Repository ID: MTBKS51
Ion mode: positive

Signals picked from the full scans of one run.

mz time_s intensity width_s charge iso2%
454.377 1065 2.2e2 30 - -
519.440 1065 2.0e2 11 - -
521.462 1065 2.0e2 6 - -
419.326 1065 2.0e2 17 - -
620.591 1065 1.9e2 6 - -
533.461 1065 1.9e2 4 - -
520.457 1065 1.8e2 16 - -
545.458 1065 1.8e2 70 - -
543.439 1065 1.7e2 12 - -
479.416 1065 1.7e2 52 - -
481.428 1065 1.7e2 13 - -
453.399 1065 1.6e2 4 - -
580.562 1065 2.1e2 5 - -
465.401 1065 2.0e2 10 - -
557.454 1065 1.9e2 9 - -
491.415 1065 1.9e2 10 - -
587.484 1065 1.8e2 5 - -
534.481 1065 1.8e2 17 - -
634.609 1065 1.7e2 8 - -
409.343 1065 1.5e2 16 - -
440.358 1066 2.8e2 13 - -
561.475 1066 1.8e2 5 - -
515.417 1066 1.7e2 17 - -
437.370 1066 1.6e2 25 - -
494.443 1066 1.6e2 8 - -
475.389 1066 2.4e2 15 - -
573.467 1066 2.1e2 16 - -
507.442 1066 2.0e2 19 - -
447.354 1067 1.9e2 17 - -
421.342 1067 1.7e2 9 - -
527.429 1067 1.7e2 3 - -
560.490 1067 1.7e2 11 - -
510.477 1067 1.6e2 5 - -
433.341 1067 1.6e2 31 - -
486.814 1067 8.3e2 5 1 48
527.842 1067 5.3e2 5 1 18
366.313 1067 1.5e2 9 - -
445.786 1068 1.7e2 6 - -
490.806 1068 1.7e3 2 - -
340.864 1068 8.1e2 3 - -
449.783 1068 8.1e2 2 1 -
190.977 1068 7.1e2 2 - -
570.667 1068 6.3e2 2 - -
287.851 1068 4.9e2 2 - -
310.871 1068 4.4e2 2 - -
453.783 1068 3.3e2 2 - -
143.958 1068 3.1e2 2 - -
139.985 1068 3.0e2 2 - -
337.874 1068 2.9e2 3 - -
339.873 1068 2.4e2 2 - -
492.815 1068 2.2e2 2 - -
338.866 1069 8.0e2 2 - -
111.016 1069 7.8e2 3 - -
293.844 1069 7.7e2 2 - -
102.506 1069 7.5e2 2 - -
105.962 1069 5.0e2 2 - -
103.506 1069 4.9e2 2 - -
192.975 1069 4.7e2 2 1 75
123.955 1069 4.6e2 2 - -
112.016 1069 4.1e2 3 - -
152.951 1069 3.6e2 3 - -
104.506 1069 3.3e2 2 - -
171.984 1069 3.3e2 2 - -
109.960 1069 2.4e2 2 - -
312.880 1069 2.0e2 3 - -
140.997 1069 1.7e2 3 - -
143.917 1070 7.0e2 3 1 -
184.945 1070 5.6e2 4 - -
145.920 1070 2.3e2 4 - -
183.952 1070 1.8e2 3 - -
142.923 1070 1.7e2 3 - -
182.951 1070 7.2e2 4 - -
180.950 1070 5.8e2 4 - -
174.954 1070 4.2e2 3 - -
186.954 1070 3.3e2 14 - -
172.953 1071 6.8e2 4 - -
139.923 1071 4.5e2 5 - -
141.920 1071 4.1e2 5 - -
133.928 1071 1.9e2 3 - -
131.928 1071 3.6e2 4 - -
144.982 1071 2.5e2 3 - -
110.016 1073 3.9e2 15 - -
149.951 1074 4.6e2 12 - -
153.950 1074 2.2e2 12 - -
151.950 1074 2.9e2 12 - -
128.950 1074 2.6e2 18 - -
299.880 1074 1.8e2 5 - -
111.975 1075 2.1e2 20 - -
303.877 1075 1.6e2 10 - -
297.873 1075 1.6e2 4 - -
158.957 1075 7.1e2 19 - -
154.987 1075 4.1e2 17 - -
182.980 1076 5.0e2 9 - -
130.964 1076 3.5e2 19 - -
113.958 1081 8.2e2 29 - -
287.883 1081 3.2e2 10 1 -
258.880 1081 3.4e2 17 - -
159.967 1081 1.6e2 20 - -
141.952 1082 8.7e2 36 - -
246.859 1084 2.8e2 16 - -
